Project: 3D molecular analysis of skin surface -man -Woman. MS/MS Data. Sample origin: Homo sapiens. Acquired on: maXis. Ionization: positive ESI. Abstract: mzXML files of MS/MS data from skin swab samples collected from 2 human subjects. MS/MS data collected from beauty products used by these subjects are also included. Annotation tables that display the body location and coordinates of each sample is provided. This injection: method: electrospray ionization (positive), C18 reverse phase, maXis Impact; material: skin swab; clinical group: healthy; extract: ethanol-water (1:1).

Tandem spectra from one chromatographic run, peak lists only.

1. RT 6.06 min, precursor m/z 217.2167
81.331:52 133.095:78 136.542:100 141.267:74 149.277:11 163.308:76

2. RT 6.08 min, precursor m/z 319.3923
109.101:61 157.098:56 189.091:58 198.987:84 220.120:87 256.240:58 297.076:100 301.220:79 317.137:63 317.210:69

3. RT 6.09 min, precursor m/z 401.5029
107.047:83 128.165:98 137.085:100 257.197:96 297.292:81 297.924:83 353.173:85 355.169:79 360.653:92 399.306:81

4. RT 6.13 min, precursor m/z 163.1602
91.036:30 98.878:25 105.034:29 137.022:18 145.080:20 146.083:21 161.105:100

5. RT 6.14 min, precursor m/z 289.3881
96.087:39 109.103:49 110.105:37 111.107:37 123.115:36 157.118:36 179.175:69 215.060:42 271.227:100 287.079:37

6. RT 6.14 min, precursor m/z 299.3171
128.845:60 191.176:85 208.099:74 209.186:100 225.131:53 245.220:57 252.215:53 256.132:72 259.978:74 283.182:62

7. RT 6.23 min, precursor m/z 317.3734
144.996:93 150.086:88 174.132:93 179.098:100 188.135:88 191.135:91 272.162:82 279.172:95 288.752:96 315.338:88

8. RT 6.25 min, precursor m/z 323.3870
108.995:35 145.090:36 173.110:42 193.119:36 215.076:43 269.236:49 285.276:41 321.167:36 321.204:46 321.238:100

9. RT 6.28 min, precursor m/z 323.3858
93.014:56 97.100:95 115.088:64 123.113:73 153.161:56 173.136:66 283.153:63 285.280:66 303.147:58 321.243:100

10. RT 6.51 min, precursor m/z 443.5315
121.065:47 121.865:49 239.166:49 363.306:64 381.262:51 409.318:53 440.701:44 441.262:100 441.295:52 441.764:51

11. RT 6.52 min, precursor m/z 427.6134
121.115:3 127.147:3 218.955:3 229.035:3 260.131:3 281.162:3 324.324:100 325.324:20 326.333:3 386.185:3

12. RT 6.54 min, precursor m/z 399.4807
80.958:83 200.131:87 279.162:75 283.261:83 301.195:75 309.232:75 335.178:74 381.673:78 397.242:77 397.750:100

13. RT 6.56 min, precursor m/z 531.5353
227.130:41 283.175:65 392.920:43 451.305:62 451.358:100 452.362:55 528.954:42 529.312:55 529.347:46 529.456:53

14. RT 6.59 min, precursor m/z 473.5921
133.082:79 209.097:71 217.113:77 281.697:83 293.698:87 350.189:66 351.221:83 355.684:100 456.272:74 470.933:76

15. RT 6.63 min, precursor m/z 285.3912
115.085:96 121.098:78 132.947:80 149.133:86 154.070:98 168.098:88 185.187:82 247.234:84 267.204:88 267.259:100

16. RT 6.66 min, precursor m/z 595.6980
146.090:83 236.191:77 238.880:73 289.166:72 320.178:77 424.233:73 469.253:73 474.301:75 579.997:100 593.345:80

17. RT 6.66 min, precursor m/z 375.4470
78.098:65 106.073:67 140.039:100 155.094:67 249.118:62 257.162:65 317.237:61 329.181:68 336.718:65 373.235:70

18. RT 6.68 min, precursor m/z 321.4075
134.989:28 191.781:26 231.181:40 277.206:26 285.217:33 291.166:30 299.134:26 305.245:32 319.097:38 319.221:100

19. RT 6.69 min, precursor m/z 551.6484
268.138:59 390.864:70 411.737:63 446.384:58 456.233:56 469.261:65 510.326:58 531.335:56 546.268:65 549.344:100

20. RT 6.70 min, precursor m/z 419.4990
140.066:50 191.019:55 265.155:45 278.105:59 354.123:76 364.905:57 380.252:64 387.253:63 411.971:70 417.381:100

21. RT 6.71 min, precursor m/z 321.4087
112.993:77 167.103:87 211.211:85 215.112:90 217.130:100 267.161:71 287.201:95 295.193:74 319.132:87 319.215:77

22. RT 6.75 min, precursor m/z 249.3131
145.982:98 152.973:13 207.156:77 208.944:100 209.096:85 227.097:83 247.190:72

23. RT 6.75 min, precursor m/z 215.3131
101.058:100 117.093:65 123.115:43 140.991:62 153.032:61 177.160:57 181.161:41 185.052:44 195.188:60 209.082:81

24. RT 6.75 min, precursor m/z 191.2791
121.111:49 135.964:80 144.077:38 149.129:100 153.022:55 174.089:75

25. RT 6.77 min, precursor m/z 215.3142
111.122:62 147.046:100 173.153:71 177.174:86 181.067:88 186.087:95 213.135:91

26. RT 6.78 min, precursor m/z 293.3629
95.088:74 133.928:56 134.117:56 137.095:100 160.134:74 161.135:76 191.128:51 197.052:53 253.144:57 258.906:52

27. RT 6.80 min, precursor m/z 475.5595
133.084:26 178.115:32 311.198:30 311.243:30 345.241:27 366.012:28 437.819:27 467.250:31 472.274:29 473.344:100

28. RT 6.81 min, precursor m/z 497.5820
121.065:79 212.125:91 251.046:69 334.308:72 339.160:94 360.188:75 402.206:100 494.961:81 495.387:97 495.792:97

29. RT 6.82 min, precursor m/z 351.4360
107.048:59 129.985:63 179.835:65 261.223:78 279.227:59 285.687:55 289.148:75 307.345:67 349.176:90 349.274:100

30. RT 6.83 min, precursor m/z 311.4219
135.040:54 167.102:54 177.158:52 179.184:64 251.235:52 264.225:65 264.983:63 293.216:100 293.247:57 309.819:54

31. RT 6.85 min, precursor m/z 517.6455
155.103:66 177.110:82 232.125:38 255.226:83 284.179:42 322.159:49 364.714:42 457.215:81 487.278:46 515.363:100

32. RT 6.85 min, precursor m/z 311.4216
109.096:66 110.964:63 119.946:59 125.126:81 126.971:80 127.093:100 212.078:81 219.214:83 273.257:71 295.256:64

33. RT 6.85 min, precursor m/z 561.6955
116.071:75 171.074:80 175.100:91 176.901:80 256.245:78 283.260:78 363.977:100 394.217:91 429.308:83 524.963:86

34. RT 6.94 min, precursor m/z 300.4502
107.091:58 123.113:63 139.145:53 145.088:66 155.137:53 239.096:73 282.279:77 283.262:100 291.693:59 298.182:63

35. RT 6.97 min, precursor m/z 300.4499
97.104:39 125.128:40 131.005:45 147.114:42 163.149:39 180.106:45 244.240:53 283.256:100 284.268:40 297.186:48

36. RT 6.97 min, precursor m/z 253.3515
91.869:29 101.061:31 105.070:26 121.099:28 141.091:28 167.076:25 202.099:26 215.199:28 217.192:100 235.201:87

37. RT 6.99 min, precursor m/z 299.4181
123.117:54 135.115:62 151.107:65 181.157:54 207.208:57 245.222:56 249.810:75 263.232:100 297.234:59 297.296:59

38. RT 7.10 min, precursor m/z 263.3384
119.021:55 121.952:44 189.086:39 245.212:52 245.234:48 247.201:34 260.727:15 261.122:100

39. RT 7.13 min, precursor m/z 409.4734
169.083:82 173.044:100 213.087:97 214.903:77 223.148:73 247.094:90 311.301:77 339.213:74 363.023:74 369.157:79

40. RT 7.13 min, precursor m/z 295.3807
135.118:30 160.131:100 161.131:32 201.167:34 233.226:44 235.208:27 251.196:26 279.265:24 293.208:30 293.241:69

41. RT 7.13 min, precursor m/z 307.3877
135.094:64 135.115:100 163.111:26 250.147:83 263.196:83 268.194:85 292.210:57 294.172:77 305.154:92

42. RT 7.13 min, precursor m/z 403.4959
205.055:64 223.041:52 257.147:52 259.154:51 292.298:52 325.271:100 332.718:60 367.213:53 393.777:51 401.267:64

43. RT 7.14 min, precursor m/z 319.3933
148.970:33 205.080:30 273.098:39 277.181:39 279.884:18 280.163:19 299.241:33 311.192:23 317.198:100

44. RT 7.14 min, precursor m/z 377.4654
189.039:78 228.200:91 271.230:79 291.163:90 296.265:84 301.252:83 302.292:91 329.127:97 343.190:93 375.133:100

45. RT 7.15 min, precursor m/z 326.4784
135.117:64 181.157:50 195.176:54 296.765:56 297.163:58 299.710:53 307.254:51 308.288:100 311.765:54 324.218:51

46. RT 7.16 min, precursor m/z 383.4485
107.071:100 108.074:88 121.097:50 191.122:55 192.191:57 250.141:51 267.228:51 289.255:58 343.216:51 381.395:54

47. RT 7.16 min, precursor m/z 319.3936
118.153:69 123.115:58 151.049:70 245.084:68 250.289:66 301.255:69 302.088:61 317.078:100 317.154:57 317.209:75

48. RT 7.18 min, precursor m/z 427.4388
142.936:100 160.096:58 227.119:54 294.310:57 323.310:55 363.210:65 365.263:69 385.217:64 402.421:56 425.145:71

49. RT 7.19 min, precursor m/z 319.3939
124.056:100 229.181:63 229.207:76 249.151:94 273.132:67 273.184:90 302.241:90 305.188:75 317.111:63 317.205:92

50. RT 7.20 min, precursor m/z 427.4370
179.168:87 289.174:79 307.191:86 316.229:96 347.157:73 385.152:82 386.155:100 386.190:75 401.790:75 425.346:76

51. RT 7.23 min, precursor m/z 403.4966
192.177:71 223.136:86 229.214:75 237.144:83 248.184:87 255.230:100 256.984:81 286.706:84 325.223:76 345.239:79

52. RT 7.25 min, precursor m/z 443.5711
105.073:78 218.963:73 307.222:100 315.154:70 322.166:67 356.078:75 363.301:68 407.357:87 423.383:87 441.752:76

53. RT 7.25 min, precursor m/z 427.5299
105.935:78 192.958:98 278.727:81 339.925:93 366.749:90 379.017:92 402.109:85 413.233:76 425.286:83 425.356:100

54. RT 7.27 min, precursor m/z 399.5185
93.073:71 247.070:74 264.959:71 311.376:83 337.797:81 365.885:83 380.382:74 381.186:69 382.201:79 397.279:100

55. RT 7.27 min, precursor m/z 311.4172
91.053:96 101.919:100 103.051:90 123.116:96 137.131:90 139.116:83 139.165:100 218.868:83 251.954:85 291.202:90

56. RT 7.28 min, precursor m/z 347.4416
129.002:63 249.123:80 258.211:83 273.053:89 278.893:78 296.067:87 296.728:89 316.158:100 329.056:70 345.218:80

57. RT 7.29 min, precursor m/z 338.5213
111.117:42 125.133:39 163.144:49 227.023:49 245.249:50 264.034:40 265.254:49 279.073:38 303.298:82 336.285:100

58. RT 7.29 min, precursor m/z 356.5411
175.153:6 245.225:6 263.235:12 285.179:5 303.300:5 321.318:9 324.194:6 338.338:100 339.341:29 354.264:15

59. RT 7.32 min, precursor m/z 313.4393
95.081:87 135.039:76 154.813:100 170.097:85 219.207:72 239.239:88 259.260:81 262.265:91 305.247:70 311.257:70

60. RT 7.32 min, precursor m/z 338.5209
97.098:44 135.011:44 149.128:44 151.859:44 247.254:42 254.240:44 303.303:57 321.307:100 321.976:43 336.296:55

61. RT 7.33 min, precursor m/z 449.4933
95.047:28 163.017:22 323.256:23 327.995:25 366.273:23 369.297:100 370.302:41 387.250:23 429.270:27 447.304:41

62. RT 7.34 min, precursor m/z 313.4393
97.100:59 149.128:56 199.051:57 227.143:75 257.249:67 269.252:57 279.179:55 296.305:63 311.158:100 311.189:67

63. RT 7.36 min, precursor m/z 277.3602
157.187:47 195.101:61 239.128:38 251.203:54 275.114:100

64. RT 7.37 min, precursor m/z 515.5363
110.979:84 144.040:87 166.088:87 256.252:84 311.190:85 347.266:87 391.281:95 448.899:91 513.310:91 513.813:100

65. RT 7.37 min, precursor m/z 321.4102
115.106:70 164.066:80 174.987:93 253.137:100 254.081:100 277.238:75 278.203:69 303.204:69 319.221:72 319.248:67

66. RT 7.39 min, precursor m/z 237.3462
90.027:86 105.069:73 105.909:70 125.140:70 164.102:100 184.062:92 213.082:70 217.127:90 219.207:71 235.130:71

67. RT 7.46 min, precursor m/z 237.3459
95.086:48 105.069:44 109.100:35 111.080:36 135.118:100 139.109:46 149.009:38 164.194:36 195.171:38 219.212:74

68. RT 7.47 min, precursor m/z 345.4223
137.019:78 137.054:81 150.954:87 194.116:87 225.145:73 235.231:76 238.889:78 311.233:100 313.325:73 325.271:73

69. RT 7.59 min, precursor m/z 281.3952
137.091:41 151.115:42 159.147:42 175.182:48 179.142:40 219.208:49 243.231:100 245.226:81 246.227:46 263.244:75

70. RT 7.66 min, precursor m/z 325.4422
125.131:80 191.183:86 223.238:70 237.212:74 267.271:82 307.200:88 307.229:84 311.290:100 316.909:92 319.191:88

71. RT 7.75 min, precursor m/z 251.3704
95.083:66 107.085:53 151.149:66 201.139:73 203.082:39 233.225:100

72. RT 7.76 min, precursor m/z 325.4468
96.087:56 141.127:38 142.079:64 169.121:38 181.155:38 185.143:39 251.234:65 268.175:50 279.229:100 286.255:47

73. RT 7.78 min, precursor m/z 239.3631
95.085:100 96.089:54 109.098:48 123.120:41 126.134:51 133.092:47 151.142:50 165.165:54 183.085:41 199.017:38

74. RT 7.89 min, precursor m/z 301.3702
109.100:16 160.139:18 161.100:19 172.119:18 197.085:18 239.233:18 240.241:20 257.247:44 258.249:100 259.253:25

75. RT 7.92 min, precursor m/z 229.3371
115.966:44 156.987:38 161.105:35 163.000:37 171.084:36 181.163:26 201.183:100 201.238:33 219.197:70 227.156:27

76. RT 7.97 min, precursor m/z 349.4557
93.921:59 178.803:76 190.007:56 220.931:50 289.719:69 317.805:57 331.290:56 332.167:85 347.187:65 347.253:100

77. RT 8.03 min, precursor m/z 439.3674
109.126:29 116.079:32 172.186:34 221.282:32 265.253:33 280.997:39 320.163:40 399.294:31 437.329:51 437.425:100

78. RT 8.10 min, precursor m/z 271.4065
86.102:63 99.080:51 128.961:51 130.959:52 135.004:51 135.113:64 181.156:77 191.992:100 210.111:55 215.198:65

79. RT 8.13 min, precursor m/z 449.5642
163.146:31 198.228:38 286.042:36 337.273:44 381.297:100 386.220:35 401.721:43 403.282:45 432.345:45 446.106:35

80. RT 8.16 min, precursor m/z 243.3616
109.064:19 125.097:19 143.115:27 159.138:18 195.173:21 199.980:19 215.200:100 215.233:22 216.201:33 241.167:18

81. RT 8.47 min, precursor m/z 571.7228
113.121:42 226.958:44 249.249:42 267.260:42 411.175:42 471.747:42 551.343:42 568.443:59 569.309:100 569.396:47

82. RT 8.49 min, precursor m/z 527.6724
357.166:39 389.142:34 394.858:36 412.912:41 485.367:36 524.358:100 524.865:95 525.281:41 525.357:47 525.395:43

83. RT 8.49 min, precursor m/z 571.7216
133.086:78 189.109:100 214.963:78 221.139:84 279.234:81 477.243:78 532.455:79 551.399:75 569.319:100 569.948:87

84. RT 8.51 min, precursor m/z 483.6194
121.067:75 122.834:58 324.324:63 341.194:60 355.180:88 399.239:59 427.349:69 480.344:60 481.272:75 481.349:100

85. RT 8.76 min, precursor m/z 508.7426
108.082:65 211.204:57 244.083:70 247.011:57 266.248:59 270.237:71 280.265:87 422.316:66 490.458:100 491.467:71

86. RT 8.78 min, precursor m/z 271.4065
111.052:22 135.002:71 182.000:25 190.002:23 196.126:22 243.230:100 244.167:26 244.233:22 261.248:23 269.164:30

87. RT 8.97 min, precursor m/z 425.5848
169.009:67 174.012:75 256.838:63 269.027:100 308.958:81 355.208:63 410.440:70 414.979:65 423.183:67 423.261:76

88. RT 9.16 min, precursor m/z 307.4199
201.864:17 239.057:11 267.072:18 305.155:100

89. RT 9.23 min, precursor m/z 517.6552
80.022:64 127.148:51 233.111:85 234.127:73 235.129:44 247.023:57 315.001:72 359.138:42 515.287:100 515.360:64

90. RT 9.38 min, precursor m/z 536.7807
135.074:68 135.081:100 171.140:65 184.984:62 292.273:62 358.196:61 401.100:65 403.299:61 534.119:57 535.274:59

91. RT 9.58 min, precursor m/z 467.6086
123.118:100 171.132:77 265.957:96 270.971:87 287.036:87 293.180:91 367.355:87 393.225:70 400.320:83 465.418:66

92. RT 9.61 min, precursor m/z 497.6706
226.920:70 226.957:65 286.281:100 290.695:92 332.907:80 439.318:70 478.495:75 489.799:67 494.336:100 494.456:65

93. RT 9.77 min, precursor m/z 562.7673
226.948:70 276.929:46 287.971:34 357.022:39 362.938:66 395.272:39 396.310:41 530.372:45 559.382:100 560.699:61

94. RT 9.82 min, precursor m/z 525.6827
134.998:80 143.847:94 165.014:90 173.077:88 279.820:71 350.264:100 362.914:75 427.307:92 460.858:78 523.265:96

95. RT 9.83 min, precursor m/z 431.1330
105.032:22 109.086:23 123.096:21 158.961:42 226.949:100 362.927:22 429.205:21 429.250:22 429.311:60 429.390:24

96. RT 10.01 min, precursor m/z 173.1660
144.816:100

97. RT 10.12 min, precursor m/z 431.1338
157.098:18 158.962:32 208.004:25 226.948:100 227.964:14 362.929:13 414.116:15 428.240:18 429.250:16 429.307:14

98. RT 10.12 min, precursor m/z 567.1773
212.038:37 226.955:100 227.952:65 294.941:37 310.291:36 326.299:47 362.924:48 430.913:74 474.953:41 564.128:55

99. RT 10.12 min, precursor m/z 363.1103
158.960:44 225.968:29 226.951:100 262.156:4 360.129:29 361.146:43

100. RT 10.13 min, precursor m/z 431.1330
158.964:20 226.949:100 227.955:7 228.950:10 295.939:7 372.157:8 403.967:7 415.259:5 429.246:14 429.322:27

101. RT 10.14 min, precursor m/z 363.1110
158.962:100 205.935:13 226.952:44 227.943:25 270.977:16 291.085:20 361.121:36 361.149:23 361.183:20 361.233:26

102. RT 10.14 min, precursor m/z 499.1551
90.975:24 226.950:100 294.934:20 362.917:52 423.113:25 430.904:23 468.773:21 491.933:28 497.309:25 497.389:22
